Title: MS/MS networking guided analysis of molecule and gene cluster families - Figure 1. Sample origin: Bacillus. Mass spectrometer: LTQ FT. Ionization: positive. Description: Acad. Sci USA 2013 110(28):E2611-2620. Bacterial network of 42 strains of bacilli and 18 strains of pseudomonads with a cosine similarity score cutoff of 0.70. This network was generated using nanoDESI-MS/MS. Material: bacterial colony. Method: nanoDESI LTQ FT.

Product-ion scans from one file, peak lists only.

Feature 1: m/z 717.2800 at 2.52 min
698.2874;1.00
699.3732;0.95
672.3324;0.54
616.2281;0.54
700.4038;0.42
618.4401;0.34
655.2126;0.25
617.4509;0.22
601.5071;0.22
571.2596;0.18
597.3209;0.17
554.3365;0.17
543.6798;0.16
701.5223;0.16

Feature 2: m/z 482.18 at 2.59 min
463.2989;1.00
319.2386;0.69
464.2849;0.58
437.2919;0.27
438.2310;0.23
472.4199;0.18
320.1729;0.17
465.3161;0.15
445.2986;0.13
421.2459;0.12
368.3037;0.12
382.2344;0.11
367.3013;0.10
424.1077;0.09

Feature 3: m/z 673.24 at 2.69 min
654.4438;1.00
610.3951;0.82
510.2901;0.34
410.4767;0.21
628.3544;0.16
392.4444;0.14
553.3826;0.14
655.3935;0.14
656.3916;0.13
509.4360;0.13
611.5079;0.10
479.3220;0.10
303.1609;0.10
511.1875;0.09

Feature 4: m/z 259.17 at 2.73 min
241.1892;1.00
240.1291;0.40
214.1572;0.27
242.1810;0.26
140.0751;0.25
222.1449;0.17
213.1019;0.13
223.1679;0.13
144.1062;0.13
215.2090;0.10
197.2413;0.09
115.0333;0.07
201.2454;0.07
195.2414;0.07

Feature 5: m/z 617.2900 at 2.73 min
557.2666;1.00
558.2836;0.28
598.2566;0.19
599.2789;0.09
543.1348;0.07
572.3204;0.05
454.1916;0.04
607.0958;0.04
559.3097;0.04
516.5012;0.03
479.3427;0.03
601.3364;0.03
586.0167;0.03
455.2900;0.03

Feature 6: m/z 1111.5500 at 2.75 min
1082.6649;1.00
1092.6682;0.92
1093.6110;0.92
1083.6342;0.39
1081.8209;0.33
1080.6460;0.30
1094.5961;0.30
1065.5868;0.22
1066.5728;0.18
1091.9918;0.17
999.6530;0.13
1084.6843;0.12
1064.6725;0.11
888.0414;0.10

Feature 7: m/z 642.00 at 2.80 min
623.1975;1.00
624.3188;0.50
541.3645;0.39
597.4003;0.24
380.4338;0.21
632.3593;0.19
598.3497;0.19
479.3855;0.19
512.5227;0.18
521.3143;0.17
495.3994;0.16
551.1075;0.16
625.0503;0.15
554.4667;0.15

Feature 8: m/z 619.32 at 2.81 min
600.3782;1.00
601.3925;0.90
527.2545;0.62
559.2217;0.62
560.3134;0.40
396.3080;0.32
582.3702;0.27
574.2670;0.21
602.4434;0.20
438.2333;0.20
561.3829;0.18
558.3424;0.17
456.2714;0.17
583.3506;0.15

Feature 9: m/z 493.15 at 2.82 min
475.2554;1.00
403.1445;0.81
474.2347;0.45
385.2472;0.34
421.2566;0.24
305.2482;0.22
332.2087;0.17
448.0533;0.13
484.0759;0.13
449.3441;0.09
180.1673;0.08
483.1559;0.08
476.3440;0.07
347.3041;0.07

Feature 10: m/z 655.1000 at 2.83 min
636.3075;1.00
637.3158;0.83
610.3232;0.32
645.1782;0.27
555.5264;0.26
638.2363;0.20
565.4861;0.17
492.4971;0.16
459.2917;0.16
619.2874;0.16
611.3579;0.15
475.3693;0.14
312.0475;0.14
607.0396;0.13

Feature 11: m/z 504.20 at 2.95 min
486.3061;1.00
485.3167;0.53
342.2280;0.39
468.2905;0.31
180.1824;0.22
441.3964;0.22
494.8822;0.21
487.3745;0.20
494.1252;0.20
323.3437;0.19
162.1370;0.17
324.1991;0.14
383.2384;0.14
496.0836;0.13

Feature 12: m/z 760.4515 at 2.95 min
741.5093;1.00
742.4860;0.85
743.4082;0.45
563.4174;0.44
527.3052;0.38
744.3320;0.35
716.2739;0.34
597.3757;0.29
698.5149;0.29
671.4794;0.27
723.5599;0.25
721.2898;0.25
581.1971;0.25
715.4064;0.21

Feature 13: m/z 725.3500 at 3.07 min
707.4355;1.00
706.3009;0.96
708.3722;0.57
624.3727;0.47
626.3669;0.40
680.3776;0.32
681.3672;0.29
544.2401;0.24
382.2236;0.21
554.3104;0.21
448.7694;0.20
582.4237;0.20
625.3847;0.18
545.2958;0.18

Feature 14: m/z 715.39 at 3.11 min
696.2675;1.00
697.3585;0.87
614.3222;0.39
670.4264;0.34
705.0879;0.30
698.2289;0.28
699.2095;0.24
616.3713;0.22
615.2288;0.21
684.6030;0.18
568.4893;0.17
694.3812;0.16
599.2905;0.16
657.6497;0.15

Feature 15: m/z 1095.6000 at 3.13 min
1076.6233;1.00
1077.5964;0.98
1066.6672;0.80
1078.5962;0.40
1067.6143;0.34
1065.6566;0.31
1064.6771;0.28
1049.6494;0.23
1075.6163;0.22
1050.6565;0.17
1048.6766;0.12
983.6606;0.11
1068.6653;0.07
1063.6542;0.07

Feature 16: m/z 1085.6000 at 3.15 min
1068.5813;1.00
1051.5201;0.47
1067.7938;0.28
1034.4810;0.10
1050.4791;0.09
1069.6451;0.04
680.4927;0.03
1033.3511;0.03
663.5309;0.03
787.6465;0.03
826.5793;0.02
1017.5529;0.02
901.4041;0.02
1016.8347;0.02

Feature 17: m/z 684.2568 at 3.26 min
666.4055;1.00
665.3650;0.88
342.2749;0.79
505.2744;0.31
341.1794;0.31
640.2954;0.29
504.2341;0.27
325.2567;0.25
553.3204;0.22
667.5516;0.22
536.1132;0.18
521.6129;0.18
623.1433;0.17
563.5555;0.17

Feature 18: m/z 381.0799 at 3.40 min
202.1921;1.00
362.1854;0.48
363.1725;0.32
364.3323;0.20
320.2066;0.09
296.0668;0.08
370.9189;0.06
290.1306;0.06
336.1893;0.06
297.2902;0.05
250.2484;0.05
371.7227;0.05
260.1548;0.04
180.1812;0.04

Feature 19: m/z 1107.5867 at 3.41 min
1090.5999;1.00
1089.6400;0.86
1079.7328;0.66
1080.7375;0.44
1077.6311;0.27
1091.5927;0.27
1078.9348;0.26
1062.7355;0.21
1063.6868;0.19
996.6320;0.14
1061.8682;0.10
997.6592;0.07
1072.5953;0.07
1046.7020;0.05

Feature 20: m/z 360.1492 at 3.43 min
341.3048;1.00
342.2472;0.64
343.1660;0.25
299.1229;0.20
244.1216;0.17
351.7100;0.14
325.1177;0.12
229.0921;0.11
323.2886;0.10
247.1557;0.10
300.2039;0.09
180.1628;0.09
245.1462;0.09
315.2690;0.09

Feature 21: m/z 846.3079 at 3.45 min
834.5770;1.00
827.6200;0.55
824.7930;0.37
619.2831;0.37
828.5389;0.33
325.2283;0.27
813.9539;0.23
819.7526;0.23
620.1426;0.20
689.6091;0.18
829.3837;0.18
822.4753;0.17
823.7372;0.15
801.3156;0.15

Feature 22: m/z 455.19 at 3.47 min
347.1255;1.00
437.2518;0.79
276.1507;0.55
180.1325;0.28
436.4957;0.26
294.1440;0.15
438.3498;0.12
287.2971;0.12
325.2809;0.10
162.1810;0.10
365.2229;0.09
275.1439;0.08
293.2217;0.07
394.1819;0.06

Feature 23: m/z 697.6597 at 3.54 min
678.3715;1.00
679.3160;0.96
680.3209;0.78
517.2589;0.64
527.2766;0.45
551.3142;0.42
636.1723;0.41
607.5306;0.37
516.1313;0.36
652.2622;0.35
653.2633;0.34
518.2585;0.32
688.0738;0.31
525.4766;0.30

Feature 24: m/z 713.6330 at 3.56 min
695.3049;1.00
696.4136;1.00
694.2349;0.78
534.1079;0.51
533.1946;0.49
698.4688;0.44
622.3713;0.41
669.4990;0.41
652.3171;0.39
667.1016;0.37
668.0974;0.36
623.3903;0.32
666.3540;0.27
635.2963;0.27

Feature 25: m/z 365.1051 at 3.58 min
347.1465;1.00
305.1064;0.88
203.1967;0.73
346.3828;0.31
257.2180;0.24
274.0760;0.20
304.1361;0.16
275.1855;0.14
348.2065;0.14
355.0274;0.13
306.2506;0.11
358.0427;0.10
185.1561;0.09
245.0805;0.08

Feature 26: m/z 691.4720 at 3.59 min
528.2085;1.00
672.2526;0.89
673.2786;0.70
630.2388;0.68
529.2894;0.49
674.4340;0.42
510.3174;0.40
527.2953;0.34
511.2861;0.32
601.2559;0.28
512.2053;0.25
631.2981;0.23
509.3589;0.20
348.2501;0.20

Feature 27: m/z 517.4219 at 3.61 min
426.8766;1.00
426.0624;0.51
499.2275;0.42
345.3740;0.32
435.3536;0.28
507.3177;0.28
500.2454;0.25
498.2548;0.24
508.0473;0.22
509.1715;0.21
471.1221;0.19
472.2508;0.18
457.0811;0.18
473.2988;0.15

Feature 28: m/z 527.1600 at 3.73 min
365.1815;1.00
347.1611;1.00
467.2416;0.70
509.2089;0.57
510.1416;0.15
348.1661;0.15
366.1874;0.14
407.2114;0.12
437.1339;0.11
468.2452;0.11
508.4974;0.10
305.2042;0.10
525.5880;0.08
517.5643;0.05

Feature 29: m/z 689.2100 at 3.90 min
527.2848;1.00
509.1740;0.53
629.2834;0.53
671.3298;0.26
347.1487;0.24
365.1138;0.24
630.2814;0.17
528.3542;0.15
569.2892;0.10
467.2957;0.09
672.3395;0.09
510.2843;0.07
670.2750;0.06
641.5933;0.05

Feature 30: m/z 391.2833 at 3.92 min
149.0538;1.00
279.1437;0.29
373.1912;0.26
372.1514;0.23
167.0190;0.23
345.2168;0.18
346.4077;0.11
300.1697;0.08
261.0820;0.08
374.1862;0.07
210.2270;0.07
318.9981;0.07
382.3647;0.06
322.9802;0.06

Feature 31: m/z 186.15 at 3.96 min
169.0343;1.00
167.1119;0.59
141.0985;0.36
168.1366;0.25
149.1922;0.17
139.1427;0.15
155.0277;0.11
151.1173;0.09
140.1870;0.09
141.8905;0.08
157.0733;0.08
145.0602;0.06
129.1146;0.05
143.1063;0.05

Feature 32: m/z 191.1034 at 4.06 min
145.9750;1.00
172.2207;0.70
150.0283;0.67
181.1827;0.64
146.9760;0.47
174.2040;0.25
154.9634;0.16
182.1817;0.13
123.0815;0.12
131.0974;0.11
149.1914;0.07
113.0804;0.07
147.8070;0.06
135.1080;0.05

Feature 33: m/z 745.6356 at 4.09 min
727.3135;1.00
671.4137;0.91
676.5481;0.71
674.4113;0.69
735.3877;0.67
566.1651;0.61
471.1642;0.60
699.0958;0.58
684.8134;0.53
625.3102;0.53
528.4932;0.53
527.3531;0.52
728.1328;0.51
630.8668;0.47

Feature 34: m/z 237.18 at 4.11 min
201.2103;1.00
219.1923;0.83
192.2173;0.64
191.1695;0.21
227.2319;0.20
218.2137;0.19
145.1411;0.15
159.1197;0.15
220.0682;0.08
177.2225;0.07
217.1527;0.06
209.1083;0.05
180.1236;0.05
200.1369;0.05

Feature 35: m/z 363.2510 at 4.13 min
246.9588;1.00
149.1243;0.67
227.0804;0.61
272.3147;0.52
344.3754;0.48
345.2538;0.44
353.9571;0.31
346.2119;0.30
305.2916;0.29
265.1651;0.29
353.2423;0.28
304.2244;0.27
273.2576;0.27
245.0960;0.23

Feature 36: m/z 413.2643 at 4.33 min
301.1389;1.00
394.2941;0.96
395.3254;0.66
396.3405;0.33
282.3521;0.31
350.2978;0.29
302.1916;0.23
403.4209;0.21
322.2231;0.19
352.3220;0.13
189.1553;0.11
307.3423;0.10
353.2158;0.09
171.0370;0.09

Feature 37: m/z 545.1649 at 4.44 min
525.2598;1.00
524.2173;0.82
303.0143;0.44
381.0969;0.36
363.1223;0.22
443.3142;0.19
526.3735;0.18
285.1888;0.17
532.9828;0.14
380.2455;0.13
506.3175;0.12
507.3682;0.11
481.3197;0.10
498.3071;0.10

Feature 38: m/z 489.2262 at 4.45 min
470.2528;1.00
471.2488;0.49
326.2715;0.31
479.4054;0.24
294.3279;0.13
452.3212;0.13
368.2923;0.11
426.2979;0.10
472.2627;0.10
444.2708;0.10
325.2527;0.09
428.3459;0.09
360.2275;0.09
327.2872;0.08

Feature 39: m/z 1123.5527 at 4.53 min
1095.6818;1.00
1106.5432;0.87
1105.5114;0.85
1096.6036;0.55
1107.5081;0.29
1078.6610;0.28
1094.8015;0.28
1079.6177;0.23
1093.6199;0.23
1012.5808;0.16
1013.6398;0.07
1062.6227;0.06
1077.5342;0.05
1088.5815;0.05

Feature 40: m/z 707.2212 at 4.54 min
543.1912;1.00
687.2999;0.82
686.3908;0.70
685.3287;0.47
645.3215;0.30
525.1989;0.29
688.3564;0.27
544.2222;0.23
363.2576;0.19
694.4941;0.19
362.4053;0.17
668.5826;0.16
669.4028;0.16
644.5811;0.15

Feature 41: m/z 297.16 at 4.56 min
279.2036;1.00
278.2390;0.62
226.1880;0.59
162.1417;0.58
208.1614;0.51
280.2367;0.51
261.0958;0.26
164.0962;0.25
168.1714;0.24
252.2519;0.23
253.1733;0.20
260.1165;0.18
225.1850;0.15
236.2404;0.12

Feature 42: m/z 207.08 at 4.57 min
189.0622;1.00
188.0802;0.45
137.0382;0.19
147.0628;0.18
190.1348;0.18
197.2362;0.15
163.1550;0.11
171.1562;0.07
163.9428;0.07
199.2428;0.06
166.1730;0.05
122.9824;0.04
145.0642;0.03
161.0845;0.03

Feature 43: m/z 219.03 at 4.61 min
200.0783;1.00
201.2057;0.24
148.0667;0.17
175.1303;0.09
173.1635;0.05
184.1216;0.04
130.1741;0.03

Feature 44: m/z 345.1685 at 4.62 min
327.2198;1.00
326.2119;0.84
336.1411;0.44
264.0748;0.32
255.1848;0.27
328.3102;0.24
245.1624;0.22
118.0247;0.19
228.2142;0.17
285.2198;0.17
300.2932;0.13
213.0874;0.12
308.1446;0.12
256.1191;0.09

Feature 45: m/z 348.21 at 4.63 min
330.2184;1.00
185.0847;0.72
329.1909;0.64
227.1823;0.31
232.2802;0.27
257.1497;0.22
186.1660;0.14
311.3336;0.13
331.2177;0.12
259.1935;0.12
304.1844;0.11
302.3423;0.11
287.2145;0.10
312.1812;0.10

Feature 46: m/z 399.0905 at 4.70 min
250.1478;1.00
298.1575;0.47
380.2937;0.42
381.2984;0.23
336.3126;0.21
219.1237;0.12
338.1223;0.08
308.2016;0.07
265.1252;0.07
337.3195;0.06
180.1573;0.05
354.3368;0.05
136.1679;0.05
339.1042;0.04

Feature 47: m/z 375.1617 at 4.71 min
357.2159;1.00
356.2196;0.69
358.2322;0.28
339.2513;0.23
330.1739;0.23
213.2179;0.22
228.1386;0.18
246.2950;0.18
285.2840;0.18
340.2074;0.11
286.2670;0.11
331.2279;0.11
338.2710;0.10
287.2512;0.09

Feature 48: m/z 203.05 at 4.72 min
142.0768;1.00
143.1331;0.14
83.0646;0.13
184.1924;0.12
112.0878;0.11
82.0941;0.07
186.1495;0.06
113.1388;0.05
128.9987;0.05
88.0845;0.04
156.0419;0.04
157.1816;0.03
192.9299;0.03
130.0414;0.03

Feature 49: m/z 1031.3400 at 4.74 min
698.2162;1.00
868.3102;0.79
970.3347;0.77
1013.5234;0.55
1012.5345;0.50
1014.6442;0.42
971.2600;0.41
943.3163;0.29
850.3480;0.27
1001.2468;0.26
869.3087;0.25
1015.6637;0.25
926.2797;0.24
1009.0264;0.24

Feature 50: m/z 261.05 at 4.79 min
244.1574;1.00
243.1599;0.44
173.1513;0.43
172.1977;0.25
242.2312;0.22
215.1703;0.09
129.1151;0.08
199.1469;0.06
201.2588;0.06
148.1495;0.05
190.1398;0.05
227.2157;0.04
130.1139;0.03
224.2445;0.03

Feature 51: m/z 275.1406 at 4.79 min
256.1650;1.00
257.2435;0.35
265.1192;0.34
258.2019;0.27
156.1979;0.27
215.2605;0.23
154.1848;0.19
238.0897;0.19
228.1337;0.16
230.1190;0.15
265.8570;0.15
259.2874;0.15
184.0883;0.13
194.1086;0.10

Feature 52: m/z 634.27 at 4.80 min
615.2354;1.00
616.2970;0.43
597.3659;0.28
471.3312;0.27
589.2758;0.22
617.2910;0.18
496.2598;0.18
472.3853;0.12
513.2906;0.12
598.2930;0.12
625.1357;0.11
624.2412;0.11
518.4888;0.11
365.2946;0.09

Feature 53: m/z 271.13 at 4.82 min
182.1780;1.00
200.0944;0.63
253.1647;0.22
211.2086;0.18
225.1664;0.08
227.1617;0.08
165.1929;0.07
254.1597;0.06
207.1099;0.05
136.1467;0.05
252.1701;0.04
212.1443;0.03
210.1934;0.03
237.1625;0.02

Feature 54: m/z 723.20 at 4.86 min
704.3087;1.00
705.4474;0.79
527.2715;0.32
679.4177;0.28
692.5026;0.24
712.8119;0.18
541.6785;0.16
603.4130;0.16
576.4434;0.15
542.5626;0.15
560.4292;0.15
706.4352;0.14
607.4457;0.14
534.2422;0.14

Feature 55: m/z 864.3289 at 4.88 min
846.4249;1.00
784.3484;0.98
845.1351;0.69
847.2252;0.54
818.9390;0.50
835.3892;0.46
689.1176;0.46
774.1083;0.44
627.9141;0.39
588.2729;0.37
843.5043;0.36
773.0476;0.36
785.0676;0.35
850.6902;0.32

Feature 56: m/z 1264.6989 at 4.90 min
1085.5651;1.00
1246.6895;0.30
859.3481;0.22
1095.1826;0.21
1168.5197;0.20
1183.4026;0.19
1236.6455;0.18
722.1268;0.18
1211.8652;0.15
1173.3369;0.14
1191.4299;0.14
966.6432;0.13
1200.5781;0.13
1116.2534;0.12

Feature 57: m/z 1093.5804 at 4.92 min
1076.5481;1.00
1075.5834;0.84
1065.6360;0.79
1066.6403;0.45
1077.5406;0.31
1063.6199;0.24
1048.6155;0.24
1049.6509;0.19
1064.6130;0.17
982.5551;0.15
1047.6815;0.09
1058.6598;0.07
983.6838;0.06
1031.5247;0.05

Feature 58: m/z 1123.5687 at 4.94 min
1096.6656;1.00
1107.5692;0.84
1106.5907;0.80
1097.6051;0.49
1108.5614;0.39
1094.5988;0.29
1095.8561;0.29
1079.6111;0.26
1080.6100;0.21
1013.5990;0.16
1098.7439;0.14
1109.6631;0.09
1081.6809;0.09
1014.5787;0.09

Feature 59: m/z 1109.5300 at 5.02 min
1090.6122;1.00
1091.5936;0.82
1080.6809;0.65
1079.7375;0.62
1089.5603;0.52
1081.6404;0.50
1092.6125;0.46
1078.8800;0.27
1063.6793;0.23
1082.6627;0.19
1064.6593;0.19
1062.7310;0.17
1077.6716;0.17
1093.6608;0.11

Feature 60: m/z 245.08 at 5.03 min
199.1278;1.00
200.1862;0.46
227.1889;0.33
229.2152;0.22
157.1144;0.16
226.1267;0.13
129.1017;0.13
146.1688;0.09
228.1087;0.07
171.1379;0.07
235.8639;0.05
185.2062;0.04
209.1429;0.04
118.1599;0.03

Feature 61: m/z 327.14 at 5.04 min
180.0577;1.00
309.2302;0.37
140.1091;0.35
308.1885;0.34
310.3145;0.21
282.3467;0.17
283.1816;0.12
226.1787;0.10
195.1306;0.10
239.1745;0.09
225.2016;0.09
238.2603;0.09
213.1639;0.08
211.1478;0.08

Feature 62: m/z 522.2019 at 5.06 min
180.0788;1.00
181.1372;0.50
162.1322;0.21
505.3185;0.16
506.3375;0.16
344.2333;0.07
507.3436;0.07
353.2662;0.06
463.1840;0.05
487.3123;0.04
396.4033;0.03
440.3321;0.03
479.3449;0.03
182.1324;0.03

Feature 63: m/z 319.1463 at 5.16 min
301.2129;1.00
204.1341;0.56
300.2380;0.56
274.2079;0.32
302.2147;0.31
261.2931;0.22
273.3018;0.22
229.2312;0.18
184.1539;0.18
303.1996;0.18
259.1814;0.12
147.1597;0.11
272.2455;0.11
282.1849;0.10

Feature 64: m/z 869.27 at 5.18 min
527.2499;1.00
850.4344;0.60
849.7517;0.47
851.4475;0.41
706.0075;0.40
707.2820;0.27
526.2676;0.26
808.0424;0.21
852.5782;0.20
754.8137;0.18
666.3985;0.18
832.2400;0.18
809.0919;0.17
696.6605;0.16

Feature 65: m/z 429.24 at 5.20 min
410.2445;1.00
411.2889;0.64
412.3337;0.42
249.1325;0.18
300.3071;0.14
268.2249;0.14
384.3953;0.14
393.4749;0.13
299.2054;0.12
283.3002;0.11
383.2895;0.11
340.3323;0.10
353.3324;0.09
329.2959;0.09

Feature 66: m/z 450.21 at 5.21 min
180.2094;1.00
271.1566;0.81
432.2583;0.57
403.0174;0.56
330.2383;0.46
414.3098;0.40
223.0516;0.34
433.2520;0.30
381.0124;0.25
403.9794;0.24
431.2111;0.23
288.2925;0.18
406.2535;0.17
420.3833;0.17

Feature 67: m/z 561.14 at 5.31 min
553.4771;1.00
365.1321;0.37
544.5454;0.21
543.2253;0.19
542.3022;0.19
219.1729;0.16
440.1850;0.13
500.1951;0.10
552.1823;0.08
218.1303;0.07
381.1778;0.06
441.3817;0.06
550.9932;0.06
516.3239;0.05

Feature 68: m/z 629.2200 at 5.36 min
610.2778;1.00
611.3558;0.74
612.2880;0.63
569.3105;0.52
568.5099;0.33
509.1902;0.33
513.3918;0.30
467.2564;0.30
482.1711;0.28
500.3277;0.23
619.1044;0.21
585.2199;0.21
584.4388;0.21
566.6421;0.21

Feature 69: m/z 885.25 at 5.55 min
867.5021;1.00
866.2203;0.82
842.6760;0.68
542.2558;0.65
698.4201;0.63
689.3730;0.61
791.5808;0.49
539.4068;0.42
868.5900;0.40
723.3249;0.38
823.6677;0.37
820.9286;0.33
737.8429;0.33
840.3351;0.33

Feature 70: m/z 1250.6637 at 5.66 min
1229.2410;1.00
1169.1128;0.70
1143.4952;0.54
1151.9797;0.53
1233.1445;0.42
1093.5326;0.41
1213.7444;0.39
826.6454;0.36
1103.9673;0.33
874.6973;0.32
1062.6071;0.30
1135.1061;0.29
1165.0298;0.28
1122.0020;0.27

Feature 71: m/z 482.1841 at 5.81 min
140.1258;1.00
464.2862;0.99
463.2358;0.77
465.2744;0.62
319.2443;0.45
302.2283;0.34
301.1718;0.27
303.1738;0.26
438.3544;0.25
365.1973;0.21
320.2300;0.20
398.4128;0.20
439.4241;0.18
422.3793;0.17

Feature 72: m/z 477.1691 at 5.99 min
387.1628;1.00
459.2792;0.41
388.2849;0.18
405.2799;0.15
316.1729;0.14
458.2485;0.14
460.2674;0.10
226.1735;0.09
369.2489;0.09
202.1879;0.06
305.2238;0.05
365.3759;0.04
327.2209;0.04
286.2362;0.04

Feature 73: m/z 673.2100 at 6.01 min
654.3687;1.00
331.1555;0.92
656.4113;0.80
610.5556;0.63
655.3619;0.63
410.3333;0.31
493.2398;0.30
511.3955;0.26
510.3010;0.25
558.6436;0.24
527.2738;0.22
612.4686;0.22
611.5538;0.21
629.2505;0.20

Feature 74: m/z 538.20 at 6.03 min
520.3038;1.00
519.2189;1.00
358.2376;0.74
521.3666;0.55
536.6406;0.44
528.3807;0.38
375.1592;0.35
340.3177;0.31
501.4075;0.30
529.4094;0.29
357.1511;0.22
195.1298;0.21
196.1768;0.20
359.3364;0.20

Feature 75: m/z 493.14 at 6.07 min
475.2828;1.00
403.2042;0.94
476.3608;0.50
474.3505;0.46
385.2855;0.33
421.2317;0.32
305.2530;0.28
483.5293;0.27
313.1902;0.21
332.1332;0.21
404.2523;0.19
180.1662;0.17
423.3117;0.16
373.3544;0.16

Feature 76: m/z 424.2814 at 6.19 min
406.2504;1.00
405.2654;0.85
415.4742;0.50
333.8715;0.41
407.2760;0.30
387.3132;0.29
237.2351;0.27
380.2566;0.23
379.0880;0.22
335.1257;0.21
364.1140;0.20
378.0189;0.20
388.2936;0.19
336.0970;0.19

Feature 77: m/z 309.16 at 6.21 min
291.2010;1.00
273.1841;0.33
225.1756;0.25
290.1824;0.09
265.2168;0.09
248.9323;0.06
147.1939;0.04
257.2324;0.04
234.1992;0.03
263.2539;0.03
221.2222;0.03
255.2507;0.02
128.1464;0.02

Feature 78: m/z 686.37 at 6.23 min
515.2292;1.00
434.4698;0.36
669.3945;0.35
668.2637;0.32
596.3361;0.24
667.4858;0.24
640.1658;0.22
641.3488;0.22
515.8896;0.20
637.2244;0.18
631.0332;0.17
676.6869;0.17
605.0134;0.14
524.5146;0.14

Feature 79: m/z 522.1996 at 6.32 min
180.0592;1.00
486.7439;0.58
504.2335;0.51
325.0212;0.33
512.6836;0.33
476.0939;0.32
511.8129;0.31
503.2578;0.29
505.1834;0.26
474.9645;0.23
513.5763;0.23
453.1495;0.21
454.0843;0.20
477.1099;0.20

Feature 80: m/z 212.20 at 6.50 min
194.1149;1.00
193.1128;0.53
177.2302;0.28
195.1162;0.26
166.1886;0.24
191.0395;0.20
200.0526;0.16
171.1547;0.11
183.2012;0.11
176.0312;0.11
175.1637;0.10
150.1928;0.08
169.1606;0.07
170.0545;0.07

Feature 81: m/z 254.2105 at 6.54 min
207.0647;1.00
237.2255;0.96
195.1464;0.95
194.1598;0.78
236.2461;0.55
208.2556;0.37
235.2058;0.30
244.9175;0.29
209.0920;0.16
213.1570;0.14
225.1125;0.13
210.1028;0.13
212.1470;0.12
211.1836;0.11

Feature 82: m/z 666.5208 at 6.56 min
647.3856;1.00
648.3049;0.98
649.2621;0.60
646.5017;0.46
655.2534;0.41
621.0182;0.34
576.0486;0.33
656.6628;0.30
599.2488;0.27
581.4188;0.24
610.7720;0.22
594.2871;0.22
311.1675;0.21
657.9866;0.21

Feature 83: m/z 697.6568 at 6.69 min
679.2029;1.00
678.2081;0.75
680.3124;0.65
527.2605;0.56
567.3290;0.30
687.7619;0.26
356.2786;0.22
518.3030;0.21
582.8354;0.20
637.3041;0.20
651.1576;0.20
551.4181;0.19
528.2717;0.19
613.2142;0.19

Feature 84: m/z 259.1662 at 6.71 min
241.1426;1.00
240.1476;0.38
213.2146;0.32
214.2057;0.31
140.0281;0.26
141.1183;0.26
129.1104;0.21
242.2290;0.20
223.1327;0.18
222.1233;0.17
144.1776;0.16
199.1468;0.14
191.1017;0.10
122.9680;0.08

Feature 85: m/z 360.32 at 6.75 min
341.2214;1.00
342.2187;0.70
343.1938;0.44
244.2236;0.42
179.8894;0.29
191.1684;0.18
245.1728;0.16
300.1976;0.14
344.2666;0.13
350.3507;0.12
213.2418;0.12
229.1375;0.12
325.2021;0.12
214.1382;0.11

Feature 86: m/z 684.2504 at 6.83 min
666.4064;1.00
665.2927;0.54
342.2817;0.37
505.3228;0.29
648.4595;0.26
639.4031;0.24
667.5049;0.22
523.3891;0.21
538.3724;0.21
527.4166;0.19
504.3667;0.19
428.9930;0.18
623.4949;0.17
496.3144;0.16

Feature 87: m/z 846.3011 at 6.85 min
827.4894;1.00
325.1509;0.91
828.2913;0.75
826.5355;0.51
486.8422;0.45
631.3245;0.41
503.3734;0.35
829.4457;0.35
342.2821;0.29
572.3156;0.27
666.2024;0.23
564.0719;0.23
729.3264;0.22
499.2816;0.22

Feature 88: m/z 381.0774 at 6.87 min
202.1815;1.00
362.2171;0.50
363.1651;0.30
292.1457;0.09
296.1941;0.09
320.2109;0.09
290.2175;0.09
345.2339;0.08
344.1972;0.08
234.1796;0.07
364.3130;0.06
180.1616;0.06
265.1559;0.05
266.1349;0.05

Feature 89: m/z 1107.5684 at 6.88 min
1090.6156;1.00
1089.6222;0.87
1079.7013;0.80
1080.6561;0.42
1091.7094;0.31
1077.6035;0.27
1062.6609;0.24
1078.8165;0.22
1063.6272;0.18
996.6008;0.13
1061.8340;0.08
997.6287;0.07
1072.5969;0.07
1045.8105;0.05

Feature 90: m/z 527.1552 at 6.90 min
347.1328;1.00
365.2128;0.92
467.3215;0.65
509.2343;0.39
348.2422;0.14
407.1802;0.12
468.3361;0.11
366.2396;0.09
510.2493;0.09
305.1676;0.08
437.0870;0.05
508.2451;0.05
203.1746;0.03
408.2919;0.03

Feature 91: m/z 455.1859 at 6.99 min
347.2039;1.00
437.1537;0.72
276.1237;0.42
188.1471;0.16
287.1512;0.16
294.1226;0.14
436.2175;0.14
180.0943;0.13
365.1893;0.10
162.1221;0.09
337.2351;0.08
275.2569;0.08
325.1352;0.07
438.2733;0.07
